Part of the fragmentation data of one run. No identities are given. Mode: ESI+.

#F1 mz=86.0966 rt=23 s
mz_values: [84.9579,85.0261,86.0614,86.0968]
intensity_values: [17.4,18.6,13.1,100.0]

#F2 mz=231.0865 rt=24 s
mz_values: [86.0975,111.0605,126.0931,127.0836,129.0985,140.9854,142.0548,169.0962,170.0794,174.9680,186.1105,186.1496,200.1222,204.0107,213.0682,225.9159,225.9754,231.0844]
intensity_values: [5.2,5.3,11.2,5.5,6.9,7.4,5.5,9.5,6.9,5.7,7.6,6.2,6.0,5.7,7.1,5.7,5.9,100.0]

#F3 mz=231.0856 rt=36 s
mz_values: [84.9600,117.9337,119.0936,129.0863,130.0707,135.0585,144.9554,147.1068,151.0304,153.0412,157.0308,169.9797,175.1088,186.1136,188.0016,189.0835,190.0372,231.0876]
intensity_values: [12.2,11.0,13.5,10.5,8.9,9.3,10.1,17.3,11.0,10.5,13.5,12.2,11.4,15.6,11.4,9.3,11.0,100.0]

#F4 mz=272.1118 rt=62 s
mz_values: [98.0688,130.0482,134.0665,173.9759,176.0863,180.1102,181.1294,193.0505,199.1443,204.9417,208.1480,208.9900,241.9816,252.0619,257.1018,261.0179,270.1324,270.1494]
intensity_values: [36.6,36.6,36.6,46.5,43.7,33.8,33.8,33.8,39.4,36.6,33.8,33.8,35.2,38.0,36.6,43.7,63.4,100.0]

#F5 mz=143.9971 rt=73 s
mz_values: [84.9591,85.0281,98.9774,114.9692,116.9854,120.0832,120.9764,125.9881,132.9556,134.9992,138.9974]
intensity_values: [100.0,8.9,29.2,8.6,23.4,12.5,5.4,8.9,10.5,7.4,10.9]

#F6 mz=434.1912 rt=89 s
mz_values: [89.0621,128.0927,158.1351,159.0567,169.1003,201.0706,228.1185,235.0616,239.1870,257.2010,272.1132,276.0696,374.0849,392.1762,431.7053,432.1630,432.2155,434.1892]
intensity_values: [3.7,3.5,3.9,5.0,12.2,8.1,3.9,4.7,4.3,6.3,4.5,3.7,3.8,6.7,4.2,4.6,4.1,100.0]

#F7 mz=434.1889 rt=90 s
mz_values: [169.0960,201.0691,221.0703,254.1131,267.1790,268.9986,272.1192,272.1416,289.1615,323.1570,333.1371,415.1402,416.1828,417.1343,417.1646,418.1660,432.1823,434.1894]
intensity_values: [6.8,8.3,3.7,3.9,3.5,4.8,5.0,7.4,4.4,3.8,4.3,4.4,6.6,3.6,5.0,3.6,4.1,100.0]

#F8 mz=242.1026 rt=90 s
mz_values: [119.0523,121.0664,126.0020,127.0488,127.0876,132.0760,175.0768,176.1120,177.0575,178.0903,190.1171,194.0696,195.2096,197.1249,200.9720,205.0625,209.1370,224.0781]
intensity_values: [48.6,48.6,45.7,100.0,41.4,44.3,45.7,74.3,52.9,51.4,48.6,42.9,54.3,85.7,92.9,44.3,41.4,52.9]

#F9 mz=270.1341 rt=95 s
mz_values: [84.0829,87.0444,112.0456,114.0657,122.0243,122.0929,153.0411,163.0692,166.0461,224.1273,234.1005,237.1423,248.0519,250.1590,251.1147,252.0921,258.0171,270.1307]
intensity_values: [14.6,11.3,11.0,20.6,13.8,14.6,21.7,12.7,9.6,20.8,9.6,9.9,9.9,11.3,11.0,10.7,10.7,100.0]

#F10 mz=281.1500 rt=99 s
mz_values: [84.0820,115.0430,120.0794,136.0776,143.1241,150.0847,175.1207,176.0752,177.0776,182.0909,200.0515,200.0695,216.1444,218.0970,246.0723,262.1076,279.1669,281.1466]
intensity_values: [49.5,15.9,17.5,46.2,11.8,13.5,12.3,25.6,12.6,18.0,17.8,18.0,14.9,11.4,12.8,36.7,18.5,100.0]

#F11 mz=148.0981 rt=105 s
mz_values: [84.0799,84.9575,102.0801,103.0574,107.0843,113.0578,114.0673,119.0687,124.0677,126.0675,126.0970,127.0735,129.9974,131.0507,131.0894,140.0819,141.0874,148.0994]
intensity_values: [3.0,2.4,8.5,2.1,2.5,31.4,6.3,2.0,3.3,4.2,2.9,2.1,2.1,3.8,5.5,13.7,3.7,100.0]

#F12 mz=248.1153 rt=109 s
mz_values: [86.0970,115.0417,120.0816,130.0639,158.0985,161.0809,166.0836,185.0745,190.0774,201.1208,202.1061,216.0847,218.1150,230.1002,231.1174,232.1009,244.9608,248.1145]
intensity_values: [5.4,4.3,7.2,7.0,4.3,5.7,4.2,4.2,6.4,5.6,5.3,4.6,5.1,8.7,4.8,6.5,4.5,100.0]

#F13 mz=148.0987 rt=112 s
mz_values: [75.0978,84.0754,98.0349,113.0590,113.0881,114.0631,125.1100,126.0668,126.0981,127.0749,128.9725,130.0594,135.1016,139.0727,140.0826,140.9874,141.0879,148.0986]
intensity_values: [0.8,0.8,3.6,22.1,0.9,2.7,0.8,6.3,4.1,1.4,1.2,1.0,0.8,1.1,25.5,0.7,2.3,100.0]

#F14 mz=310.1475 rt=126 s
mz_values: [86.0982,112.0738,121.0614,136.0768,137.0464,146.0262,146.0588,148.0263,201.1238,245.1174,248.0559,262.1533,265.1147,292.1821,294.1700,308.1601,308.1924,310.1465]
intensity_values: [6.0,7.8,7.0,8.0,5.0,36.0,5.2,4.7,4.5,4.5,4.9,5.8,5.6,5.4,5.4,12.0,5.9,100.0]

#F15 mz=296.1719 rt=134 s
mz_values: [86.0972,105.0609,114.0670,120.0836,129.1021,140.0825,152.1105,162.1055,178.0906,182.1300,183.1142,183.1334,221.1473,249.1036,251.1309,294.1436,294.1749,296.1700]
intensity_values: [13.3,5.4,7.4,6.9,8.1,14.4,7.2,7.0,5.3,32.9,9.8,5.3,5.3,6.3,6.1,8.6,7.8,100.0]

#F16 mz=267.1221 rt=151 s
mz_values: [84.0801,86.0986,123.0829,123.1160,128.0658,138.0923,147.0447,175.1155,227.0749,235.1047,243.1108,246.1478,249.1708,251.1628,254.1323,260.9916,265.2648,267.1198]
intensity_values: [3.7,6.3,3.2,3.2,3.2,4.0,3.2,3.8,7.5,5.5,6.8,4.4,3.7,4.0,3.4,3.6,3.6,100.0]

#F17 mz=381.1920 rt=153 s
mz_values: [84.0819,116.0709,123.0454,129.1057,130.0894,147.0439,149.0641,150.0533,166.0732,170.1118,219.1109,222.1417,253.1624,347.1687,363.1761,379.1772,379.2259,381.1900]
intensity_values: [58.9,41.1,40.3,51.2,47.3,41.1,43.4,37.2,62.0,41.9,37.2,38.8,38.8,41.1,62.8,86.8,100.0,90.7]

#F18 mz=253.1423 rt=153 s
mz_values: [128.1528,137.1008,143.8621,148.0740,156.0812,168.0082,178.0477,182.0820,183.1242,188.0733,189.1073,200.1145,211.0586,221.1330,235.1618,236.1400,245.1152,253.1440]
intensity_values: [12.3,11.8,11.5,9.0,13.1,10.7,8.8,11.5,11.0,9.3,14.0,9.0,11.2,9.3,15.3,9.9,13.1,100.0]

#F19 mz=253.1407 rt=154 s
mz_values: [107.0836,120.0846,122.0645,123.0821,129.1017,133.0534,135.1191,136.0765,153.0915,168.0708,188.0703,197.0584,204.0936,235.0294,235.1696,239.1724,241.0390,253.1444]
intensity_values: [12.0,9.7,10.5,10.3,9.7,10.5,16.2,9.7,12.8,14.8,9.1,12.0,10.3,12.0,13.7,9.4,10.5,100.0]

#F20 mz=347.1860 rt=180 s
mz_values: [110.1042,127.0372,129.1031,146.0947,155.1075,208.1374,265.1553,284.1778,285.1696,309.2096,310.2080,328.2159,329.1841,330.2092,331.1212,345.1898,345.2243,347.1905]
intensity_values: [21.5,21.0,20.2,21.9,19.7,19.7,22.3,19.7,21.5,38.6,32.6,24.9,31.3,21.5,19.3,31.8,20.2,100.0]

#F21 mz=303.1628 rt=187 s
mz_values: [133.0654,135.0813,147.0788,169.0495,172.0909,173.0957,212.1293,230.1421,239.1087,240.1330,243.1128,263.0546,267.1384,268.1453,285.0754,285.1098,287.1471,301.1618]
intensity_values: [100.0,22.5,49.5,16.1,19.7,48.6,17.4,17.0,40.4,25.7,33.5,16.5,47.7,29.3,21.1,24.8,17.0,18.3]

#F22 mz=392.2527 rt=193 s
mz_values: [86.0980,87.0984,95.0518,120.0799,159.0949,199.1816,200.1862,227.1706,235.1299,239.1025,245.0971,303.1469,309.6918,337.2393,373.1898,375.1642,382.1682,392.2492]
intensity_values: [93.1,30.5,28.2,42.0,59.7,54.0,26.4,77.6,27.0,26.4,56.9,27.6,27.0,32.2,31.0,28.2,44.8,100.0]

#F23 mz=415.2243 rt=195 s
mz_values: [86.0973,120.0846,164.1060,220.1342,227.0950,237.1227,237.1586,250.1452,267.1717,284.1161,286.1528,360.9670,377.2892,395.1559,413.1956,413.2531,413.2973,415.2191]
intensity_values: [36.8,14.8,11.4,41.2,11.9,11.4,18.9,29.5,15.0,18.4,12.6,11.1,16.5,20.8,16.0,55.2,23.2,100.0]

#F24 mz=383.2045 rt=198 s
mz_values: [86.0949,121.0667,131.0834,135.0855,145.0518,164.0723,214.0978,215.1076,303.1678,338.1343,367.2131,380.1642,380.6815,381.1062,381.1560,381.1890,381.2617,383.2043]
intensity_values: [25.3,25.3,23.5,24.9,21.2,28.1,24.9,26.7,24.4,21.2,21.7,23.5,21.2,24.4,27.7,31.3,42.4,100.0]

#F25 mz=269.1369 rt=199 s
mz_values: [81.0767,107.0670,115.0483,149.0130,156.0775,161.1043,171.1193,186.0757,208.0775,213.1303,223.1509,236.1448,246.0542,248.0346,249.1896,258.1395,259.1360,269.1353]
intensity_values: [7.7,5.6,5.6,6.0,13.3,7.1,8.9,6.1,6.1,6.3,5.8,5.6,5.6,6.5,6.3,9.9,5.6,100.0]

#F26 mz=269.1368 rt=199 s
mz_values: [84.0824,85.0616,107.0484,107.0878,114.0949,150.1363,153.0161,172.0882,187.0695,192.0910,193.1169,197.1084,222.0902,224.1378,247.1216,251.1441,258.1612,269.1341]
intensity_values: [10.2,21.2,9.5,11.7,10.2,9.2,10.6,14.8,12.4,10.6,13.4,9.9,11.0,10.2,10.6,14.5,12.4,100.0]

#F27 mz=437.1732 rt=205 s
mz_values: [84.0831,147.0827,236.1240,253.1337,285.2971,318.0501,321.0804,334.0627,349.0722,366.0979,374.1016,378.0991,379.1022,420.1407,434.2603,435.1477,435.2520,437.1736]
intensity_values: [16.2,13.2,9.8,9.0,8.8,9.4,12.6,8.8,16.2,10.0,9.2,51.3,21.8,39.7,8.8,10.4,17.4,100.0]

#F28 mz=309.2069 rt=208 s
mz_values: [86.0967,121.1034,149.0981,173.1502,204.1326,216.7764,228.1947,266.1314,267.0970,269.1428,275.1978,291.1962,293.1750,293.2129,305.7098,307.1560,307.1807,309.2039]
intensity_values: [21.3,26.2,19.8,23.3,19.8,18.8,20.8,21.3,22.3,48.5,33.7,53.5,26.2,27.7,20.8,38.6,22.3,100.0]

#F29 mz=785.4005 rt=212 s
mz_values: [86.1004,132.0852,180.1118,214.1326,288.1331,353.1609,369.2182,387.1543,387.2081,408.1989,451.1813,467.1938,529.3065,573.2794,574.2883,731.3968,782.3029,785.3977]
intensity_values: [10.2,35.4,10.2,11.7,22.9,11.7,14.0,10.4,53.4,15.0,9.9,12.0,11.5,55.5,20.1,10.7,11.5,100.0]

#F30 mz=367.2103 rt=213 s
mz_values: [88.1173,107.0494,130.0871,135.0818,136.0792,137.0452,182.0449,207.1119,211.1481,279.1225,279.1575,285.1852,291.2026,322.1405,349.2018,365.1947,365.2465,367.2097]
intensity_values: [9.5,8.4,12.3,9.7,9.5,11.6,8.6,9.9,11.6,8.6,11.2,21.8,10.8,10.3,13.6,21.8,16.6,100.0]

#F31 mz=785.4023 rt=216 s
mz_values: [132.0853,213.1261,285.1526,288.1419,344.1782,387.2041,388.2104,389.2012,399.2178,545.2911,573.2805,574.2857,645.1680,782.4226,783.2559,783.3761,783.4051,785.4016]
intensity_values: [58.7,24.1,7.5,12.6,7.3,61.6,12.8,8.6,8.3,13.1,26.1,8.9,7.8,11.8,7.6,9.2,10.0,100.0]

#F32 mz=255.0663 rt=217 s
mz_values: [84.0821,109.1082,123.0472,155.1149,162.0671,179.2281,181.0670,190.0803,191.1582,198.1054,199.0740,208.1125,209.1114,210.0524,227.0787,237.1509,240.1190,255.0657]
intensity_values: [2.1,1.6,2.2,1.7,1.6,2.1,2.0,1.7,2.2,1.7,3.3,4.2,3.4,2.2,2.4,2.4,1.9,100.0]

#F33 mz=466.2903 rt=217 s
mz_values: [110.0681,150.0560,151.0633,166.0948,223.1055,264.1254,338.1436,344.1744,351.2356,417.1777,420.2867,422.2869,447.2190,451.2749,463.2402,463.3116,464.2717,466.2933]
intensity_values: [6.5,7.9,6.5,7.4,5.3,5.5,5.2,13.6,5.5,5.3,10.5,7.4,5.6,5.3,10.3,7.2,11.7,100.0]

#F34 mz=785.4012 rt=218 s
mz_values: [132.0841,134.0773,167.0727,213.1264,214.1248,288.1364,387.2028,388.2126,389.2080,399.2092,423.1116,468.2253,545.2756,546.2870,573.2825,574.2938,783.2905,785.4037]
intensity_values: [48.9,6.5,5.8,13.9,6.3,10.9,35.8,5.4,8.4,5.8,5.4,6.1,7.1,5.8,34.7,9.1,7.6,100.0]

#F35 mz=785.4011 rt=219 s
mz_values: [132.0843,213.1293,256.1606,280.1201,285.1201,288.1417,289.1384,359.2043,387.2063,417.1786,465.1846,467.2393,573.2875,574.2946,670.3358,782.3619,783.2926,785.3973]
intensity_values: [60.1,17.6,8.3,9.1,8.1,30.6,15.1,10.2,53.9,9.8,11.4,8.9,35.4,14.5,10.0,13.6,8.4,100.0]

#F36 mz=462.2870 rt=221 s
mz_values: [104.0494,121.0643,130.0896,133.0305,136.0654,137.0491,138.0687,150.0593,188.1380,204.7896,215.0674,297.1182,321.1308,420.2908,445.2170,452.2372,459.7052,460.2360]
intensity_values: [6.9,8.1,12.6,12.1,9.6,11.6,8.4,100.0,7.7,7.1,9.6,6.9,8.4,7.1,7.1,8.8,7.7,10.3]

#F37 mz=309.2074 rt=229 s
mz_values: [86.0979,120.0802,131.0838,159.1165,180.0827,189.1111,206.0860,233.1642,234.1685,235.0898,263.0774,264.0870,273.1812,276.2019,281.0945,302.1451,306.1242,307.1942]
intensity_values: [45.0,38.3,17.7,18.7,43.5,22.0,29.7,24.4,22.0,17.2,100.0,18.2,17.2,22.5,19.6,23.0,17.7,63.6]

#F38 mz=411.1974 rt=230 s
mz_values: [84.0797,119.0533,145.0296,147.0364,177.0570,178.0591,213.0950,235.1510,247.1272,265.1527,271.1786,295.2320,319.1974,331.1883,375.2639,409.2139,409.2712,411.1936]
intensity_values: [17.0,21.9,24.4,25.2,100.0,38.2,18.9,32.6,23.0,19.3,20.7,18.2,16.7,17.0,32.6,48.9,17.4,67.0]

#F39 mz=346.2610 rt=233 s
mz_values: [117.0685,139.1146,142.1272,149.1350,173.1206,189.0932,196.1372,230.1102,257.1355,265.1603,275.1931,293.2178,303.1371,311.2144,312.1657,327.1551,329.1662,344.1503]
intensity_values: [88.7,83.1,78.8,70.4,100.0,77.4,92.9,57.8,57.8,85.9,71.8,80.2,69.0,94.3,63.3,59.1,67.6,63.3]

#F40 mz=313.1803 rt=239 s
mz_values: [81.0687,84.0795,167.0868,169.0999,173.0965,182.1549,187.1111,211.1117,212.1140,223.1488,225.1290,249.1685,250.1262,265.2268,267.1741,268.1800,311.2283,313.1833]
intensity_values: [8.1,13.8,9.8,14.2,10.9,10.0,8.3,42.6,8.0,8.8,7.1,9.1,6.9,7.2,100.0,24.4,15.8,38.6]

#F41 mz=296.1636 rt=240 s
mz_values: [97.0632,104.9645,110.0607,124.0761,125.0812,126.0917,136.0749,162.0837,164.0700,168.0967,181.9767,205.1147,211.1234,224.1275,225.1393,285.1581,294.1927,296.1606]
intensity_values: [13.5,9.2,11.5,26.1,29.2,37.1,11.2,10.3,9.0,9.9,10.6,9.7,23.1,13.9,9.9,9.4,12.4,100.0]

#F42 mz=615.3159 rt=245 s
mz_values: [134.0999,188.0774,317.2114,321.1518,365.1507,366.1635,436.2473,447.2387,483.3443,490.2358,492.2455,519.3870,520.3705,581.7860,596.3185,598.2217,613.3000,615.3102]
intensity_values: [11.2,12.7,14.4,11.5,37.7,15.6,14.7,14.4,16.7,27.4,19.0,11.2,18.4,15.8,14.4,11.5,51.9,100.0]

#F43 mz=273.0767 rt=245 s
mz_values: [86.0976,104.0482,121.0669,123.0474,151.0396,151.0625,179.0339,217.1672,220.0750,240.1221,241.1203,244.1397,254.1698,255.0688,255.1814,256.1555,265.8221,273.0746]
intensity_values: [13.7,15.4,31.2,49.1,33.8,15.4,21.8,14.5,13.2,13.2,13.2,15.4,13.7,35.0,22.2,18.4,16.7,100.0]

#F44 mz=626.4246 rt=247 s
mz_values: [141.1034,199.1785,216.1344,227.1783,228.1704,229.1622,289.9441,298.2189,393.1086,424.2903,506.2005,608.4160,616.0769,623.2382,623.3190,624.2652,624.3474,626.4248]
intensity_values: [6.3,4.3,7.9,5.5,3.6,3.5,3.5,7.0,3.8,4.0,4.3,4.7,3.6,3.6,6.4,3.9,6.9,100.0]

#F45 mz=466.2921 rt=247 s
mz_values: [110.0728,150.0604,156.0754,159.1031,175.1389,193.0959,243.1447,275.1487,325.1565,333.2065,420.2893,429.2128,446.3038,447.2532,463.2816,464.1944,464.2798,466.2921]
intensity_values: [12.6,7.8,8.1,6.6,5.8,5.9,7.4,6.6,7.7,7.0,12.6,6.6,12.9,6.3,16.1,8.1,22.0,100.0]

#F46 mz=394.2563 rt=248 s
mz_values: [86.0981,118.1205,119.0498,120.0472,145.1030,147.1190,167.0806,170.1213,187.1049,224.1353,269.1247,275.8240,281.1412,377.1806,385.1729,385.2506,386.2215,392.2073]
intensity_values: [70.6,100.0,55.3,56.5,51.8,49.4,51.8,45.9,47.1,52.9,62.4,47.1,41.2,44.7,63.5,52.9,42.4,65.9]

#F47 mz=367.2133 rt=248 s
mz_values: [84.0834,131.0961,149.0562,175.0758,177.0916,267.1759,277.1483,315.1568,321.2173,329.1869,339.1343,339.2294,349.2000,351.1291,351.2361,365.1935,365.2482,367.2085]
intensity_values: [42.8,33.3,43.7,55.6,34.9,31.7,32.5,33.3,48.4,36.5,51.6,31.0,91.3,35.7,36.5,35.7,57.1,100.0]

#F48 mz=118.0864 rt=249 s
mz_values: [117.9802,118.0682,118.0884,118.1929]
intensity_values: [5.4,13.4,100.0,11.2]

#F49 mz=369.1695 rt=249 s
mz_values: [147.0353,147.0779,160.0550,185.1297,197.1349,198.1491,202.1013,275.2283,295.1719,303.1953,343.0743,349.2118,350.2108,351.2126,353.1675,353.2466,367.2180,369.1665]
intensity_values: [11.2,12.1,13.4,10.4,9.5,12.3,9.7,8.8,8.8,12.1,9.9,19.2,11.7,9.3,15.6,19.2,26.7,100.0]

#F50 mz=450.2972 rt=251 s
mz_values: [78.0054,84.0823,124.0913,126.0921,136.0638,156.0768,274.1476,307.1511,404.2874,405.2863,406.3055,430.2707,431.2210,447.2679,448.2052,448.2428,448.2853,450.2951]
intensity_values: [4.7,6.6,4.7,4.7,8.4,7.6,5.8,5.1,11.3,5.9,9.8,9.8,5.1,10.2,5.0,5.9,14.3,100.0]

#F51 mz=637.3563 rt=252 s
mz_values: [203.0726,269.1307,285.1584,289.1435,305.1313,334.1834,343.1641,344.1686,345.1828,387.2058,466.2321,467.2388,468.2545,591.3167,592.3170,593.3273,633.8457,637.3551]
intensity_values: [13.7,8.3,8.9,8.0,8.0,9.2,20.0,17.2,10.6,8.0,69.3,33.0,31.8,100.0,21.9,9.2,9.0,93.2]

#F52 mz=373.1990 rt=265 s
mz_values: [135.1170,145.1031,147.1164,187.1505,201.1708,211.1505,225.1661,229.1580,231.1746,243.1794,261.1877,313.2186,335.2288,353.2509,354.2491,371.1773,371.2579,373.1990]
intensity_values: [5.2,6.2,4.7,6.7,4.6,7.3,11.2,18.0,6.6,4.6,11.0,4.5,7.4,11.6,8.7,5.1,100.0,44.9]

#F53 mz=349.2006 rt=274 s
mz_values: [93.0708,133.1055,145.0690,149.0964,163.0753,209.1349,250.1616,255.1390,261.1970,277.1241,287.2062,293.2086,307.1368,315.2013,331.1953,338.7277,347.1856,347.2211]
intensity_values: [53.3,43.8,45.7,77.1,59.0,46.7,44.8,40.9,41.9,54.3,59.0,43.8,39.0,44.8,59.0,39.0,100.0,52.4]

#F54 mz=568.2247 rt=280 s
mz_values: [355.2631,393.2087,411.2212,412.2242,429.2338,430.2346,447.2435,448.2403,465.2536,491.1754,509.1887,527.1983,528.1982,529.1932,545.2075,546.2192,547.2143,563.2142]
intensity_values: [4.9,21.6,44.7,9.9,20.7,8.3,24.8,7.0,12.1,4.1,5.8,77.3,13.0,4.8,100.0,18.6,6.4,4.9]

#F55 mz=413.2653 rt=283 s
mz_values: [86.0960,97.0703,147.0384,151.0979,177.0586,177.0862,241.0543,274.1676,293.1955,313.2195,346.1998,357.1633,361.1895,383.1962,393.2270,411.1964,411.2335,413.2668]
intensity_values: [10.6,3.8,3.8,4.0,7.3,3.9,3.7,4.0,4.3,4.0,3.8,4.7,4.8,4.0,4.0,8.7,5.0,100.0]

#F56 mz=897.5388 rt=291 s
mz_values: [159.1165,211.1479,213.1678,337.2570,355.2637,356.2654,357.2715,371.2546,373.2740,374.2789,375.2860,391.2889,392.2854,781.5676,799.5719,800.5752,801.5712,897.5266]
intensity_values: [3.0,3.2,3.2,5.0,63.3,10.6,3.7,3.9,100.0,33.0,5.5,8.5,2.8,3.2,28.8,9.6,3.1,2.9]

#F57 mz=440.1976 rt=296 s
mz_values: [145.0295,149.0587,177.0544,178.0602,199.1130,202.0924,223.1408,231.1569,260.0564,264.1614,266.0979,280.1175,293.0762,312.2873,325.1069,335.1848,423.3043,438.2926]
intensity_values: [23.9,12.5,100.0,9.5,7.4,6.7,6.5,6.8,6.7,7.2,7.0,6.8,7.9,7.5,6.8,7.0,7.9,25.8]

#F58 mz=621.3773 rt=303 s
mz_values: [121.1045,135.0463,207.1395,213.0911,214.0953,325.1046,333.1791,351.0854,355.2681,373.2684,462.1857,463.1904,478.3022,493.2649,583.2996,608.8586,618.3542,619.2922]
intensity_values: [5.9,26.6,4.8,100.0,32.1,7.0,5.6,6.5,10.8,7.6,5.5,5.2,4.9,5.9,5.2,5.6,7.4,10.7]

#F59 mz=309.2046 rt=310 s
mz_values: [76.0371,95.0875,121.1074,151.1317,161.0954,191.1078,209.1296,226.1345,233.1302,247.0712,251.1391,251.7470,268.1511,272.1590,273.1888,293.1493,296.0485,309.2034]
intensity_values: [7.2,8.1,8.4,7.9,7.9,8.4,7.9,10.0,7.7,8.1,7.7,9.5,7.4,14.4,7.9,7.9,9.1,100.0]

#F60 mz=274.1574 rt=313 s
mz_values: [118.8677,169.1033,180.0831,183.0854,185.0827,197.1078,215.1321,224.1256,227.1283,233.1015,233.1355,242.1347,250.1668,253.0851,255.1575,263.1448,270.7515,272.1605]
intensity_values: [23.9,18.3,16.2,26.9,16.7,19.8,22.8,100.0,49.2,17.8,45.2,38.1,18.3,16.7,32.5,20.3,19.8,92.9]

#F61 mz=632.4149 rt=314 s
mz_values: [119.0520,181.1264,298.1619,412.2220,429.2281,432.1876,447.2390,448.2466,465.2573,492.2143,527.1876,539.3227,585.2796,603.6415,612.4007,629.2209,629.3940,632.4096]
intensity_values: [6.4,6.3,7.7,9.7,13.2,14.6,19.2,6.4,12.9,14.1,6.8,6.8,6.4,6.8,9.1,8.3,9.4,100.0]

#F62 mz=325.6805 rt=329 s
mz_values: [121.0744,148.0692,149.1342,192.0797,209.1241,226.1147,229.1180,253.1435,272.1997,283.1612,301.8035,303.1712,311.1137,312.1651,312.6709,314.1711,314.6750,323.1737]
intensity_values: [25.7,17.3,31.4,36.1,25.1,25.7,26.7,19.9,22.5,17.3,25.7,26.7,25.1,30.9,19.9,100.0,34.5,49.2]

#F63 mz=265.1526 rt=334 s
mz_values: [109.1011,129.0658,159.0314,171.0813,174.1006,176.0797,183.0872,189.0923,196.0951,202.0766,206.1125,215.1244,220.1225,224.1238,233.1307,242.1362,254.1513,263.1520]
intensity_values: [9.5,10.4,9.2,9.2,10.4,42.3,16.5,19.3,10.4,10.9,12.9,21.3,9.0,100.0,26.9,31.9,45.4,23.0]

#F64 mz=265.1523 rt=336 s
mz_values: [81.0691,145.0717,160.1258,161.0942,169.0945,188.1042,206.0812,206.1143,212.1157,215.1126,215.1733,224.1250,226.8225,233.1338,236.0898,242.1343,251.1456,254.1287]
intensity_values: [16.2,16.2,17.9,24.3,20.2,18.5,20.2,19.1,26.6,52.6,17.3,100.0,19.1,46.2,19.1,72.9,50.9,26.0]

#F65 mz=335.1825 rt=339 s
mz_values: [79.0543,119.0822,137.0577,213.1667,230.0455,233.1629,235.1194,269.1868,270.1667,275.1677,288.2178,309.1367,310.6739,314.6698,319.2186,323.6913,333.2101,335.1830]
intensity_values: [8.6,12.9,8.6,8.9,8.9,9.4,14.7,11.3,11.8,11.5,10.5,11.5,12.6,11.8,17.4,10.7,22.0,100.0]

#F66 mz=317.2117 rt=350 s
mz_values: [125.1033,133.1021,137.1379,146.1005,149.0946,167.1158,219.1056,229.1914,238.1099,249.1335,271.2091,273.2241,275.1801,281.0718,281.2546,301.2232,315.1886,317.2122]
intensity_values: [19.8,32.3,22.6,21.2,24.4,22.1,19.8,19.4,19.8,17.5,38.7,23.0,17.5,22.1,26.7,22.1,28.6,100.0]

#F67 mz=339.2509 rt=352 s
mz_values: [83.0838,125.0994,141.1665,153.0329,203.0928,215.1771,233.1539,239.1420,241.1224,257.1474,291.1999,292.1677,306.7051,317.1672,319.1990,319.3042,337.2343,339.2486]
intensity_values: [4.0,5.1,4.3,4.6,5.6,4.2,4.3,4.4,5.0,10.2,4.8,4.6,4.8,5.7,4.3,4.8,6.1,100.0]

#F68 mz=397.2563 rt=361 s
mz_values: [161.1059,175.1471,185.1317,269.1900,272.1448,277.2047,281.1334,301.2311,336.7370,337.2039,343.0971,355.2100,357.2077,367.7439,388.2735,388.6735,395.2181,397.2567]
intensity_values: [3.9,4.3,3.7,4.1,4.8,4.1,4.8,4.7,4.8,4.8,3.9,4.3,9.4,3.8,3.8,3.9,5.0,100.0]

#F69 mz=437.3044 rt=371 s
mz_values: [105.0692,109.0999,115.0545,135.1186,147.1167,149.1308,171.1177,173.1358,175.1484,185.1350,187.1470,201.1646,225.0904,373.2834,391.3012,426.2159,435.2159,437.3063]
intensity_values: [14.4,25.7,21.1,11.6,18.2,22.9,14.4,12.6,11.6,16.2,19.0,18.0,20.8,14.1,15.9,11.8,12.6,100.0]

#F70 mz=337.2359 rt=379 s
mz_values: [97.0996,100.0763,151.1092,162.0623,182.1080,209.0867,218.1295,235.1155,242.1319,272.1316,273.1549,290.0876,298.2229,304.6971,321.2442,335.2202,335.7340,337.2333]
intensity_values: [9.5,10.7,9.8,9.2,9.8,9.2,9.2,9.2,9.8,9.2,9.2,9.2,9.5,10.4,13.8,43.6,10.1,100.0]

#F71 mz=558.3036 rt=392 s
mz_values: [111.1158,122.0590,140.0724,158.0823,159.0875,264.0184,276.0625,285.2423,286.2456,294.0737,299.2578,313.2801,337.2329,486.2623,504.2791,505.2740,539.3021,558.3062]
intensity_values: [10.6,21.4,14.3,41.1,11.5,9.0,13.8,79.5,18.6,15.4,19.8,9.7,9.2,15.9,50.6,27.6,9.4,100.0]

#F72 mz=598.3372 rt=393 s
mz_values: [146.0647,159.1170,162.0558,163.0597,190.0525,201.1620,208.0613,209.0600,214.1802,247.1658,355.2631,356.2590,484.2502,564.3152,575.3185,593.2817,595.3987,596.3568]
intensity_values: [7.8,9.8,43.6,7.4,16.4,7.4,100.0,8.5,6.5,7.1,27.6,9.1,7.5,6.9,19.9,6.0,6.7,6.5]

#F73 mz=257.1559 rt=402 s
mz_values: [93.0690,107.0880,150.0689,170.0812,178.0944,184.0928,193.0889,207.1191,216.1264,225.1335,226.1375,233.1253,234.1397,235.1416,237.1467,243.1461,246.1507,255.1526]
intensity_values: [14.4,9.3,9.9,9.8,13.5,8.4,8.1,9.0,25.9,100.0,6.8,9.6,75.6,9.7,8.3,24.7,51.2,8.4]

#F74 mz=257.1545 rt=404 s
mz_values: [109.1027,170.0783,170.0945,178.0913,204.1109,207.1177,215.1255,216.1254,225.1331,233.1329,234.1385,237.0799,237.1390,243.1431,245.1312,246.1510,255.0894,255.1509]
intensity_values: [13.6,10.7,9.2,11.8,11.6,13.8,9.4,19.0,100.0,33.8,66.1,10.7,15.5,27.9,11.3,59.4,16.1,22.1]

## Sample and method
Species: Mus musculus
Instrument: maXis
Preparation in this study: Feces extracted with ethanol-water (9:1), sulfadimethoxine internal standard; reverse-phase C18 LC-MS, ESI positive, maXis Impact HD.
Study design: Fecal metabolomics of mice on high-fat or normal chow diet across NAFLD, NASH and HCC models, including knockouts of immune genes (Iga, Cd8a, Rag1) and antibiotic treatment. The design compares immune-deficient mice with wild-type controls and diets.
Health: FVB, CD8ko
Strain: FVB
Material: feces
Treatment: normal chow diet
Genotype: Cd8a knockout
Extract: ethanol-water (9:1)
Time: 2-4 months
Method: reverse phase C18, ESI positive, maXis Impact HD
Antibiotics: none
Dataset: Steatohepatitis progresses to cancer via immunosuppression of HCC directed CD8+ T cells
